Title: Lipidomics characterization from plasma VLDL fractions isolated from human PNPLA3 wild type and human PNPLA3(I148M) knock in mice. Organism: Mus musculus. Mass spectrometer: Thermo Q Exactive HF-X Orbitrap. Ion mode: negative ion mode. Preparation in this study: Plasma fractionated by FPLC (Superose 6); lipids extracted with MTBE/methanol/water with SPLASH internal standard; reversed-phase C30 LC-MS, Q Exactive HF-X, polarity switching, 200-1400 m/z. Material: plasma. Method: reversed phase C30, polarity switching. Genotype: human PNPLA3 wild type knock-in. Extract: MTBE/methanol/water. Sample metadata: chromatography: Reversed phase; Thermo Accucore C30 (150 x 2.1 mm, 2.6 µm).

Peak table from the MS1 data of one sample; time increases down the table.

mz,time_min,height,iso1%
253.1445,14.37,1.6e5,-
458.8948,14.37,1.5e5,-
213.8989,14.37,1.4e5,-
486.9522,14.37,1.4e5,-
542.8553,14.37,1.2e5,-
795.5719,14.37,1.1e5,-
213.9051,14.37,1.1e5,-
1005.5923,14.37,9.7e4,-
855.0635,14.37,9.1e4,-
236.1055,14.37,8.6e4,-
564.8951,14.37,8.4e4,-
232.9318,14.37,7.4e4,-
1052.5391,14.37,6.8e4,-
484.9548,14.38,2.7e5,-
540.8583,14.38,2.3e5,-
213.6545,14.38,1.9e5,-
499.4360,14.38,1.2e5,-
574.8196,14.38,9.1e4,-
871.5845,14.38,8.8e4,-
777.6357,14.38,8.7e4,-
540.8347,14.38,8.5e4,-
581.5273,14.39,1.4e5,-
532.9314,14.39,1.0e5,-
1059.5616,14.39,9.9e4,-
534.8673,14.39,9.5e4,-
846.5644,14.39,7.9e4,-
285.9092,14.39,7.4e4,-
854.1416,14.39,7.3e4,-
912.5528,14.39,6.7e4,-
770.9617,14.41,1.9e5,-
294.1793,14.41,1.0e5,-
550.9453,14.42,1.5e5,-
331.1128,14.42,8.3e4,-
992.5746,14.42,7.5e4,-
570.8254,14.42,7.0e4,-
389.1800,14.42,6.9e4,-
794.5706,14.44,1.2e5,-
248.7298,14.44,8.4e4,-
314.1088,14.44,8.0e4,-
511.4735,14.44,6.7e4,-
